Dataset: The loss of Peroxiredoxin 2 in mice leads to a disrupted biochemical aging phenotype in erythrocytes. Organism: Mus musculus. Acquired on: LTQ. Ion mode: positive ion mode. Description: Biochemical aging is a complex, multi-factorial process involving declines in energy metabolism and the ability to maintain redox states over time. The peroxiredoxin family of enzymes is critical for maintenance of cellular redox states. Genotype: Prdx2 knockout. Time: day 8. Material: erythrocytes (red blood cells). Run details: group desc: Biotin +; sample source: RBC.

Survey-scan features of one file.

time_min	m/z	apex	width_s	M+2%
5.51	607.4	3.0e4	2	-
5.51	554.4	2.4e4	5	-
5.51	848.8	2.0e4	4	-
5.51	668.8	2.0e4	5	-
5.51	155.1	1.6e4	11	-
5.51	216.1	1.3e4	4	-
5.51	604.4	2.7e4	3	-
5.51	876.5	2.6e4	5	-
5.51	785.5	2.0e4	6	-
5.51	593.7	1.9e4	3	-
5.51	565.5	1.7e4	4	-
5.51	560.5	1.6e4	2	-
5.51	535.4	1.6e4	3	-
5.51	291.2	1.6e4	6	-
5.52	404.1	4.0e4	2	-
5.52	476.3	3.8e4	2	-
5.52	516.3	3.7e4	3	-
5.52	758.6	2.2e4	8	-
5.52	213.1	2.0e4	8	-
5.52	783.6	1.6e4	4	-
5.52	643.5	1.2e4	4	-
5.53	663.3	5.8e4	5	-
5.53	638.3	2.8e4	9	-
5.53	777.9	2.7e4	4	-
5.53	610.3	2.5e4	2	-
5.53	487.4	2.4e4	7	-
5.53	254.2	2.2e4	11	-
5.53	592.3	2.0e4	3	-
5.53	259.2	1.8e4	9	-
5.53	693.8	1.7e4	4	-
5.53	890.1	1.7e4	3	-
5.53	539.7	1.2e4	3	-
5.53	343.3	5.4e4	5	-
5.53	344.3	4.7e4	6	-
5.53	679.5	4.3e4	5	-
5.53	680.6	4.2e4	4	-
5.53	754.5	3.9e4	2	-
5.53	723.2	3.3e4	3	-
5.53	761.5	3.2e4	2	-
5.53	843.2	2.6e4	4	-
